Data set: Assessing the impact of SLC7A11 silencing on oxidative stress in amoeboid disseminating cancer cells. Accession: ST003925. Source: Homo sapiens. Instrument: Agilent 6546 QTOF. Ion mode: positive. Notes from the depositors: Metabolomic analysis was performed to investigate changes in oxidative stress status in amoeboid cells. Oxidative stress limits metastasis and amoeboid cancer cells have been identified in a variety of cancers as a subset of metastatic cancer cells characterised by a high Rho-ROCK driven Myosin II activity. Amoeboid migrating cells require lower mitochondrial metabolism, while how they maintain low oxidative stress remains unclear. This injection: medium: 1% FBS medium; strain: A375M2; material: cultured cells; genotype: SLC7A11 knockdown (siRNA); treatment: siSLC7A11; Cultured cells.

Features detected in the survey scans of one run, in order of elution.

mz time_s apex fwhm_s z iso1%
236.909 123 6.1e3 32 - -
642.737 123 6.0e3 46 - -
414.848 124 6.2e3 13 - -
212.879 125 9.4e3 59 - -
126.936 125 9.4e3 69 - -
434.843 126 1.9e4 85 - -
198.917 128 6.6e3 49 - -
824.714 128 5.9e3 88 - -
321.872 129 5.7e3 37 - -
654.772 130 5.6e3 20 - -
196.916 132 1.6e4 64 - -
440.860 134 6.8e3 69 - -
406.852 135 8.6e3 66 - -
824.707 135 5.4e3 7 - -
376.901 136 8.3e3 8 - -
246.933 141 1.5e4 126 - -
233.890 142 8.8e3 58 - -
174.877 144 5.4e3 59 - -
648.752 145 6.9e3 71 - -
320.851 145 5.4e3 47 - -
214.927 146 2.1e4 61 - -
271.916 146 6.1e3 56 - -
420.855 148 6.4e3 103 - -
198.962 148 5.6e3 40 - -
242.916 151 9.7e3 68 - -
450.809 152 1.2e4 65 - -
456.825 152 9.5e3 70 - -
117.930 153 1.7e4 72 - -
298.869 153 1.5e4 67 - -
304.885 153 7.4e3 55 - -
642.737 153 6.0e3 27 - -
444.799 154 7.9e3 55 - -
176.979 154 7.8e3 20 - -
218.888 155 1.4e4 76 - -
230.889 156 1.3e4 60 - -
258.881 156 8.8e3 57 - -
252.864 157 7.8e3 60 - -
959.960 157 6.3e3 37 1 24
218.185 160 8.3e3 7 - -
376.902 160 6.6e3 13 - -
